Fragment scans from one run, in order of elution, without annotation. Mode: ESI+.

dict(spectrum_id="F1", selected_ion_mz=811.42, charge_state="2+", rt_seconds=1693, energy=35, mzs=[665.79, 666.52, 680.09, 680.97, 722.84, 727.63, 736.59, 737.46, 788.09, 793.13, 1164.44, 1165.49, 1221.49, 1222.56], intensities=[107, 171, 702, 173, 197, 80, 999, 175, 170, 86, 146, 170, 96, 91])

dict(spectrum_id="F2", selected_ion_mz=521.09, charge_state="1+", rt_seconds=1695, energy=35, mzs=[345.03], intensities=[999])

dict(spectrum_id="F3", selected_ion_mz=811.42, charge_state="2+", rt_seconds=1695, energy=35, mzs=[666.08, 680.04, 680.90, 722.60, 736.56, 737.39, 787.89, 788.62, 1065.37, 1066.43, 1164.47, 1165.54, 1221.41, 1222.50], intensities=[245, 754, 136, 240, 999, 248, 88, 109, 85, 74, 215, 161, 110, 78])

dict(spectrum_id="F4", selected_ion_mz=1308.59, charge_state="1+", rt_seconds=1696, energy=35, mzs=[862.37], intensities=[999])

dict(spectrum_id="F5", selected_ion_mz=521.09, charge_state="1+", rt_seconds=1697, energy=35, mzs=[345.03, 359.07], intensities=[999, 69])

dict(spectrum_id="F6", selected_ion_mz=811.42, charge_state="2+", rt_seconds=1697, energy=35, mzs=[666.10, 679.73, 680.43, 722.75, 736.28, 737.02, 788.49, 793.76, 1065.41, 1066.40, 1164.46, 1165.39, 1221.43, 1222.50], intensities=[240, 337, 551, 232, 405, 999, 170, 102, 102, 93, 166, 167, 94, 113])

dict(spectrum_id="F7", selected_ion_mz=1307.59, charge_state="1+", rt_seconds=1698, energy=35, mzs=[537.52, 655.43, 904.95], intensities=[933, 739, 999])

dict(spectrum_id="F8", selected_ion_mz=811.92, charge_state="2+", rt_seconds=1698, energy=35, mzs=[665.94, 666.56, 680.16, 680.90, 723.05, 736.71, 737.43, 788.47, 793.73, 1066.41, 1164.42, 1165.44, 1166.40, 1222.50], intensities=[62, 262, 626, 332, 236, 999, 479, 243, 114, 92, 102, 234, 125, 92])

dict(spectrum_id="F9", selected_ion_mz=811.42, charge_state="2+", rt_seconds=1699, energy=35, mzs=[666.08, 679.99, 680.85, 722.59, 736.26, 737.00, 788.03, 793.45, 1065.41, 1066.47, 1164.42, 1165.44, 1221.45, 1222.49], intensities=[315, 999, 166, 297, 841, 879, 240, 102, 125, 92, 249, 240, 140, 102])

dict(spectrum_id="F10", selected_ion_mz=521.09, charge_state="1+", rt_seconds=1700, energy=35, mzs=[345.03, 359.00], intensities=[999, 67])

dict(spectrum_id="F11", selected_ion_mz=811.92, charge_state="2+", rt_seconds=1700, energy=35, mzs=[666.20, 666.96, 680.20, 680.91, 722.76, 728.03, 736.72, 737.43, 788.55, 793.67, 1164.64, 1165.51, 1166.47, 1222.49], intensities=[175, 171, 705, 410, 189, 100, 999, 651, 240, 104, 161, 229, 128, 134])

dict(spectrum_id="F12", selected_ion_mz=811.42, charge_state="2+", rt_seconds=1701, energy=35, mzs=[666.13, 680.15, 680.95, 722.72, 736.24, 737.02, 788.13, 793.19, 1065.40, 1066.42, 1164.48, 1165.46, 1221.48, 1222.49], intensities=[235, 674, 146, 207, 308, 999, 137, 71, 72, 80, 130, 184, 83, 109])

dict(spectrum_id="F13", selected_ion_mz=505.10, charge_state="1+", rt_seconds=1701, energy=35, mzs=[329.04], intensities=[999])

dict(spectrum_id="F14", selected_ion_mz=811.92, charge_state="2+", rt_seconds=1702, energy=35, mzs=[666.24, 666.98, 680.18, 680.94, 723.00, 728.09, 736.68, 737.55, 788.28, 1066.46, 1164.51, 1165.48, 1166.46, 1222.41], intensities=[211, 138, 724, 318, 257, 84, 999, 542, 214, 90, 124, 234, 130, 135])

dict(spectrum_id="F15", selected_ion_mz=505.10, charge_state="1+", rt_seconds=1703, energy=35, mzs=[329.05], intensities=[999])

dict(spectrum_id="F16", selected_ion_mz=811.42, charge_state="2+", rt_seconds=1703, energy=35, mzs=[666.05, 679.81, 680.48, 722.62, 736.59, 737.46, 787.73, 788.48, 793.12, 1065.32, 1164.45, 1165.46, 1221.44, 1222.44], intensities=[199, 352, 421, 177, 999, 171, 78, 132, 70, 81, 201, 154, 90, 70])

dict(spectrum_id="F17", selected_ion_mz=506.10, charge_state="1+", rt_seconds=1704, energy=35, mzs=[329.04, 330.08], intensities=[999, 246])

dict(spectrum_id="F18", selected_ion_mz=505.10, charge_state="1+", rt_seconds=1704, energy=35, mzs=[329.07], intensities=[999])

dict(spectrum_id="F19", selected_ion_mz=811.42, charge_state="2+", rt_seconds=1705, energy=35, mzs=[666.02, 679.99, 680.89, 722.30, 723.01, 736.58, 737.44, 787.73, 788.45, 1065.43, 1164.42, 1165.45, 1221.38, 1222.54], intensities=[259, 623, 112, 96, 88, 999, 169, 66, 112, 76, 211, 145, 96, 85])

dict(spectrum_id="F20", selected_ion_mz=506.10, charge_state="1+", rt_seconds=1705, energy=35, mzs=[329.08, 330.10], intensities=[999, 149])

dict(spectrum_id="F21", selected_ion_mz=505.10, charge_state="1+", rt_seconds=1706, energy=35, mzs=[329.07], intensities=[999])

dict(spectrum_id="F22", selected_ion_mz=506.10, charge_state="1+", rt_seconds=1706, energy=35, mzs=[329.06, 330.08], intensities=[999, 146])

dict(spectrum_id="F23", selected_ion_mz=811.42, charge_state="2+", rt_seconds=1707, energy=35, mzs=[666.11, 679.75, 680.44, 722.64, 736.36, 737.01, 788.10, 793.12, 1065.41, 1164.42, 1165.43, 1166.56, 1221.41, 1222.43], intensities=[390, 464, 652, 255, 709, 999, 242, 103, 122, 285, 210, 84, 94, 125])

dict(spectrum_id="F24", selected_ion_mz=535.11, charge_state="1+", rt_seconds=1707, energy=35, mzs=[359.09], intensities=[999])

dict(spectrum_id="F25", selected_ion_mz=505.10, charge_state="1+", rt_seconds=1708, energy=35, mzs=[329.08], intensities=[999])

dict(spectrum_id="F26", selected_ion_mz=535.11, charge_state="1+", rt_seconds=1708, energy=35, mzs=[359.08], intensities=[999])

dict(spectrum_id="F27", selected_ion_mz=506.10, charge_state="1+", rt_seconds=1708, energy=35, mzs=[329.13, 330.10], intensities=[999, 138])

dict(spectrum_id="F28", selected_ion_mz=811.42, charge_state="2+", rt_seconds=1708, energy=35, mzs=[665.79, 666.50, 680.04, 680.96, 722.30, 723.00, 736.57, 737.50, 788.08, 793.09, 1065.36, 1164.44, 1165.45, 1221.54], intensities=[113, 145, 612, 130, 89, 124, 999, 158, 145, 96, 92, 198, 141, 102])

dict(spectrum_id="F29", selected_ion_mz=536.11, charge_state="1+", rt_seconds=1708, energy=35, mzs=[359.16, 360.14], intensities=[852, 999])

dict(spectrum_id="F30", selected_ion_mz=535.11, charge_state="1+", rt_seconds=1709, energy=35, mzs=[359.08], intensities=[999])

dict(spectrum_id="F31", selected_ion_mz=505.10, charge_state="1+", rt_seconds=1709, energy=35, mzs=[329.04], intensities=[999])

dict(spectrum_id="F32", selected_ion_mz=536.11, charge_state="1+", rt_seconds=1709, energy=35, mzs=[359.15, 360.12], intensities=[821, 999])

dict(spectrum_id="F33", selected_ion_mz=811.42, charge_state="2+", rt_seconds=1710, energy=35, mzs=[666.08, 680.09, 680.94, 722.55, 736.62, 737.46, 788.14, 793.53, 1065.38, 1066.39, 1164.44, 1165.42, 1221.44, 1222.47], intensities=[217, 651, 123, 141, 999, 167, 145, 99, 62, 78, 150, 192, 71, 117])

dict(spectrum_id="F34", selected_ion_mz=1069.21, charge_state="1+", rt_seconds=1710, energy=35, mzs=[712.18, 833.03, 871.29, 891.49, 1040.44], intensities=[755, 778, 968, 999, 778])

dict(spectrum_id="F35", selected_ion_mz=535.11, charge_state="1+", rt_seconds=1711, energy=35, mzs=[359.10], intensities=[999])

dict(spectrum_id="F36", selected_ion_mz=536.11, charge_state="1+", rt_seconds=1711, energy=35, mzs=[359.08, 360.07], intensities=[811, 999])

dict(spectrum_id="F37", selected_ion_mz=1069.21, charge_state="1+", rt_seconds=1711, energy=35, mzs=[408.16, 724.04, 951.39, 1041.52], intensities=[290, 999, 453, 917])

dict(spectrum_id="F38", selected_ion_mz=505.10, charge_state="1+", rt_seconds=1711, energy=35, mzs=[329.11], intensities=[999])

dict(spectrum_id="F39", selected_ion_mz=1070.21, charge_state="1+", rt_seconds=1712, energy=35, mzs=[390.49, 575.13, 682.42, 817.75, 996.40], intensities=[79, 101, 79, 490, 999])

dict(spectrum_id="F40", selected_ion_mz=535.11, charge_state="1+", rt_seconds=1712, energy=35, mzs=[359.10], intensities=[999])

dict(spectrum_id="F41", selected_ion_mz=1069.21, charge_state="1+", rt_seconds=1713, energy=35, mzs=[521.15, 866.74, 1024.27, 1040.46], intensities=[999, 742, 181, 181])

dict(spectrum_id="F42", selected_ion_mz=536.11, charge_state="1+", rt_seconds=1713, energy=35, mzs=[359.16, 360.10], intensities=[921, 999])

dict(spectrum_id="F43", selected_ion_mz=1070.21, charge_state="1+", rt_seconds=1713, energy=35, mzs=[713.14, 731.35, 771.18, 847.92, 894.13, 954.11], intensities=[318, 449, 188, 297, 999, 168])

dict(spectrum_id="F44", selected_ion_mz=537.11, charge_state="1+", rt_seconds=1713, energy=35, mzs=[359.12, 360.09, 361.07], intensities=[551, 999, 657])

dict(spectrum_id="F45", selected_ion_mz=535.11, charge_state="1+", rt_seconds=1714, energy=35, mzs=[359.09], intensities=[999])

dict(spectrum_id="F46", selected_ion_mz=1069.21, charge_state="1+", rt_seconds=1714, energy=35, mzs=[724.48, 866.72, 997.38], intensities=[772, 396, 999])

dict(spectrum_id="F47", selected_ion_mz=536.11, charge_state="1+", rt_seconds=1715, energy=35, mzs=[359.16, 360.10], intensities=[949, 999])

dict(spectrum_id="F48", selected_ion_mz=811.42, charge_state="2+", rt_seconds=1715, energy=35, mzs=[666.10, 680.06, 680.96, 722.60, 736.56, 737.37, 787.81, 788.50, 793.03, 1065.33, 1164.49, 1165.45, 1221.47, 1222.57], intensities=[216, 753, 114, 203, 999, 196, 82, 125, 61, 98, 238, 134, 112, 84])

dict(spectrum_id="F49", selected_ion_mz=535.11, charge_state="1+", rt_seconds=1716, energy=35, mzs=[359.10], intensities=[999])

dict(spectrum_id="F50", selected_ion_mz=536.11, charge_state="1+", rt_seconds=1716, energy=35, mzs=[359.16, 360.11], intensities=[999, 919])

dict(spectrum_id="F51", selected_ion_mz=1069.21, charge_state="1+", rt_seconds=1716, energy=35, mzs=[526.56, 996.57, 1049.76, 1053.43], intensities=[484, 526, 324, 999])

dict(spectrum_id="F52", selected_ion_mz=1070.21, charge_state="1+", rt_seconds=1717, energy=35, mzs=[453.15, 546.56, 831.91, 839.33, 932.17, 998.33, 1002.20, 1025.73, 1028.08], intensities=[279, 129, 216, 330, 165, 254, 153, 156, 999])

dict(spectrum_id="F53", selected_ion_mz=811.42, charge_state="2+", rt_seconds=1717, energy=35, mzs=[666.13, 680.12, 680.95, 723.11, 736.58, 737.41, 788.18, 793.22, 1065.34, 1066.42, 1164.48, 1165.47, 1221.45, 1222.45], intensities=[254, 702, 126, 155, 999, 260, 141, 69, 67, 85, 172, 206, 69, 103])

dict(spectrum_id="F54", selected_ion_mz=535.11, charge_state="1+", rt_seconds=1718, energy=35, mzs=[359.12], intensities=[999])

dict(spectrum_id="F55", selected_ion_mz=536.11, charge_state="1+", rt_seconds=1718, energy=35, mzs=[359.08, 360.08], intensities=[725, 999])

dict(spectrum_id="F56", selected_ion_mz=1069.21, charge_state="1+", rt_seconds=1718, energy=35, mzs=[689.26, 769.73, 807.45, 980.78, 1041.42, 1051.44], intensities=[688, 389, 481, 297, 999, 669])

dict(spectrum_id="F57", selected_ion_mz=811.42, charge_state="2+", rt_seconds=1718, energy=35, mzs=[666.14, 680.04, 680.93, 722.30, 723.03, 736.60, 737.45, 788.52, 793.49, 1065.36, 1164.47, 1165.53, 1221.47, 1222.44], intensities=[221, 647, 155, 88, 136, 999, 184, 115, 82, 98, 199, 159, 106, 99])

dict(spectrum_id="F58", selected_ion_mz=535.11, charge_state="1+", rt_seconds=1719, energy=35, mzs=[359.07], intensities=[999])

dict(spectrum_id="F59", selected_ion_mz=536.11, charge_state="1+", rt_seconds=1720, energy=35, mzs=[359.16, 360.11], intensities=[639, 999])

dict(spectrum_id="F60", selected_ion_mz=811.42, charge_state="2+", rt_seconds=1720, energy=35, mzs=[666.00, 680.02, 681.00, 722.96, 736.53, 737.35, 788.05, 793.12, 1065.34, 1066.43, 1164.50, 1165.49, 1221.44, 1222.48], intensities=[217, 692, 118, 129, 999, 170, 165, 84, 100, 66, 203, 146, 90, 83])

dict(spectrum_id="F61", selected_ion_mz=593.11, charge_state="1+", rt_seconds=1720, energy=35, mzs=[330.07, 345.01, 549.08], intensities=[49, 999, 45])

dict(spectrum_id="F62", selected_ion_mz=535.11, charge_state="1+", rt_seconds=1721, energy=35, mzs=[359.12], intensities=[999])

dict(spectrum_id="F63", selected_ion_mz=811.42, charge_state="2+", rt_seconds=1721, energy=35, mzs=[666.13, 680.11, 681.04, 722.64, 727.93, 736.61, 737.48, 788.15, 793.15, 1065.46, 1164.43, 1165.44, 1221.46, 1222.54], intensities=[228, 721, 127, 209, 82, 999, 200, 189, 72, 116, 188, 179, 76, 108])

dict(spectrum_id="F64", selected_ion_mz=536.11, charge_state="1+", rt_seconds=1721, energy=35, mzs=[359.13, 360.10], intensities=[801, 999])

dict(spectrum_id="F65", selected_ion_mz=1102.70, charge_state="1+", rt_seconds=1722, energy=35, mzs=[339.18, 485.28, 486.19, 607.21, 608.36, 647.26, 648.25, 665.26, 666.26, 989.31, 1043.68, 1044.31, 1083.83, 1084.62], intensities=[60, 175, 223, 108, 100, 236, 340, 836, 999, 58, 98, 237, 92, 291])

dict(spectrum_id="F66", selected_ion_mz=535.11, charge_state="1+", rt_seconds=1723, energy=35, mzs=[359.09], intensities=[999])

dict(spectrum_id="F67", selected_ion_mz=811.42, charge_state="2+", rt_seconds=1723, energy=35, mzs=[666.18, 680.02, 680.83, 722.27, 723.04, 727.70, 736.54, 737.42, 787.83, 788.50, 1164.43, 1165.49, 1221.39, 1222.45], intensities=[266, 630, 102, 88, 118, 74, 999, 141, 73, 95, 192, 143, 97, 73])

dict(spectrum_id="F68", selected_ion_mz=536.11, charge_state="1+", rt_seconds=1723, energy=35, mzs=[359.15, 360.09], intensities=[999, 799])

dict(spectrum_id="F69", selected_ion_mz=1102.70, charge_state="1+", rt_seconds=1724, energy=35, mzs=[485.37, 486.21, 487.24, 607.14, 608.15, 647.23, 648.33, 665.19, 666.33, 892.39, 971.43, 1043.79, 1044.53, 1084.50], intensities=[174, 232, 83, 87, 112, 177, 310, 800, 999, 134, 102, 108, 220, 363])

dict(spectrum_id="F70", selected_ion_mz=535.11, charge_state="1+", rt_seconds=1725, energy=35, mzs=[359.07], intensities=[999])

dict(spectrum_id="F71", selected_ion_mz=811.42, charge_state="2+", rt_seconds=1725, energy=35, mzs=[666.07, 680.05, 680.86, 722.62, 727.89, 736.56, 737.44, 788.45, 793.18, 1065.45, 1164.43, 1165.48, 1221.52, 1222.57], intensities=[251, 723, 143, 219, 102, 999, 259, 155, 69, 88, 173, 180, 128, 103])

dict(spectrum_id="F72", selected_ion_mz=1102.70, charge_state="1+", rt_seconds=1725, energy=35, mzs=[339.22, 485.27, 486.23, 607.23, 608.28, 647.16, 648.30, 665.20, 666.22, 892.19, 971.13, 989.51, 1044.46, 1084.50], intensities=[115, 176, 250, 83, 99, 173, 286, 720, 999, 116, 91, 89, 261, 347])

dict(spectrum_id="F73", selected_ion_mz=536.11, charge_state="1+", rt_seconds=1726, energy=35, mzs=[359.16, 360.12], intensities=[992, 999])

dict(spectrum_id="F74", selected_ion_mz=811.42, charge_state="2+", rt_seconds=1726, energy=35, mzs=[665.79, 666.48, 680.10, 680.93, 723.02, 736.65, 737.48, 788.13, 793.30, 1066.42, 1164.44, 1165.42, 1166.47, 1222.51], intensities=[84, 181, 591, 164, 171, 999, 229, 133, 75, 73, 153, 197, 79, 94])

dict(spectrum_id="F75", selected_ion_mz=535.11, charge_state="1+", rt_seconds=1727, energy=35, mzs=[359.13], intensities=[999])

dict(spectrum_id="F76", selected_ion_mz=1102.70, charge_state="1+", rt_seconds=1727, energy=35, mzs=[339.19, 485.25, 486.20, 487.20, 607.19, 608.23, 647.24, 648.24, 665.21, 666.22, 892.48, 893.34, 1044.42, 1084.54], intensities=[123, 306, 178, 115, 109, 120, 280, 268, 901, 999, 136, 83, 325, 446])

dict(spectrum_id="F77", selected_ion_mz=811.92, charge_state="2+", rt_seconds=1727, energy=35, mzs=[666.25, 667.03, 680.21, 680.93, 722.78, 723.55, 736.93, 737.89, 788.57, 793.70, 1164.43, 1165.46, 1166.52, 1222.50], intensities=[177, 94, 433, 280, 132, 87, 999, 120, 165, 89, 75, 152, 90, 87])

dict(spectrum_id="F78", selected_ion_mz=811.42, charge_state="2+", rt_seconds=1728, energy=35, mzs=[665.76, 666.46, 679.76, 680.40, 722.67, 736.61, 737.42, 788.19, 793.50, 1065.40, 1164.37, 1165.45, 1221.62, 1222.48], intensities=[98, 179, 309, 458, 152, 999, 171, 151, 61, 78, 159, 160, 98, 80])

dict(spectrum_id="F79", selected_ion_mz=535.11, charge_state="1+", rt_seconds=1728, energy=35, mzs=[359.08], intensities=[999])

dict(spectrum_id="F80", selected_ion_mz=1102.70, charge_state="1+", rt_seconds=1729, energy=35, mzs=[339.16, 485.25, 486.26, 487.24, 607.17, 608.22, 647.21, 648.22, 665.28, 666.23, 892.27, 971.48, 1044.33, 1084.45], intensities=[88, 209, 223, 75, 91, 91, 221, 292, 630, 999, 75, 75, 349, 422])

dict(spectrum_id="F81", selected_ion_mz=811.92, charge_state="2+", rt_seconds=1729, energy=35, mzs=[666.23, 666.99, 680.18, 680.94, 722.82, 736.72, 737.45, 788.52, 793.62, 1066.36, 1164.46, 1165.47, 1166.45, 1222.43], intensities=[274, 107, 663, 368, 195, 999, 630, 200, 105, 107, 108, 290, 117, 128])

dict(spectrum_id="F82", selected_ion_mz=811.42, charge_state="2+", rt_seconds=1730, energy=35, mzs=[665.81, 666.64, 680.05, 680.87, 723.02, 736.55, 737.32, 788.46, 793.05, 1065.35, 1164.42, 1165.35, 1221.50, 1222.49], intensities=[115, 154, 677, 119, 112, 999, 186, 150, 88, 93, 171, 132, 84, 88])

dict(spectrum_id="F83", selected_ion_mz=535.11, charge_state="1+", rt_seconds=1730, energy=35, mzs=[359.09], intensities=[999])

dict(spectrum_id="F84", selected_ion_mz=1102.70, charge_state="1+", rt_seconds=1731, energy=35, mzs=[339.07, 485.30, 486.34, 487.40, 504.16, 607.28, 608.33, 647.25, 648.20, 665.27, 666.26, 1044.18, 1083.73, 1084.51], intensities=[93, 220, 220, 79, 89, 113, 115, 209, 303, 958, 999, 322, 75, 394])

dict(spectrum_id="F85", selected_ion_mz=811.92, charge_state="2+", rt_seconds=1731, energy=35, mzs=[666.16, 666.98, 680.23, 681.00, 722.78, 728.11, 736.71, 737.44, 788.30, 788.94, 1164.54, 1165.47, 1166.43, 1222.54], intensities=[224, 108, 694, 294, 164, 96, 999, 492, 154, 109, 126, 226, 102, 146])

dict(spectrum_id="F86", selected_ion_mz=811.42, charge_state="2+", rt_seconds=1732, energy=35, mzs=[665.72, 666.47, 680.02, 681.01, 722.65, 736.54, 737.38, 788.00, 1065.37, 1066.38, 1164.42, 1165.45, 1221.47, 1222.46], intensities=[96, 165, 747, 95, 162, 999, 186, 180, 87, 69, 203, 128, 105, 107])

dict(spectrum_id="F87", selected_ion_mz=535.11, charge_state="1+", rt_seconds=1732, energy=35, mzs=[359.10], intensities=[999])

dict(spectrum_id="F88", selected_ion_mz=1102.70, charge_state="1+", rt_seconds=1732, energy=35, mzs=[339.13, 485.27, 486.25, 487.24, 607.29, 608.27, 647.26, 648.22, 665.22, 666.18, 893.39, 989.31, 1044.38, 1084.60], intensities=[78, 161, 151, 78, 74, 94, 212, 206, 540, 999, 68, 65, 185, 277])

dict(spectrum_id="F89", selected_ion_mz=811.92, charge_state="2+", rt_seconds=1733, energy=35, mzs=[666.25, 667.01, 680.21, 680.96, 722.77, 727.95, 736.71, 737.44, 788.46, 793.67, 1164.47, 1165.45, 1166.46, 1222.49], intensities=[277, 106, 748, 385, 228, 107, 999, 641, 232, 145, 125, 285, 114, 134])

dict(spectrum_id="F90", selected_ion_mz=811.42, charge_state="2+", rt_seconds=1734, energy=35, mzs=[666.07, 680.02, 680.98, 722.59, 736.52, 737.38, 788.13, 793.15, 1065.39, 1066.39, 1164.44, 1165.47, 1221.49, 1222.48], intensities=[247, 753, 128, 187, 999, 199, 181, 74, 108, 69, 217, 155, 100, 87])

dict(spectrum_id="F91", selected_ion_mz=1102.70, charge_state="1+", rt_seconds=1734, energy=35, mzs=[485.40, 486.29, 487.21, 607.29, 608.21, 647.19, 648.22, 665.23, 666.28, 892.30, 893.31, 1044.45, 1084.01, 1084.64], intensities=[177, 129, 77, 127, 145, 265, 243, 713, 999, 98, 109, 248, 188, 231])

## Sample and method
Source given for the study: Spinacia oleracea
Mass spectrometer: LTQ-FT (Thermo Fisher Scientific)
Sample: tissue: leaf; organism: Spinacia oleracea; cultivar: Nihon
Repository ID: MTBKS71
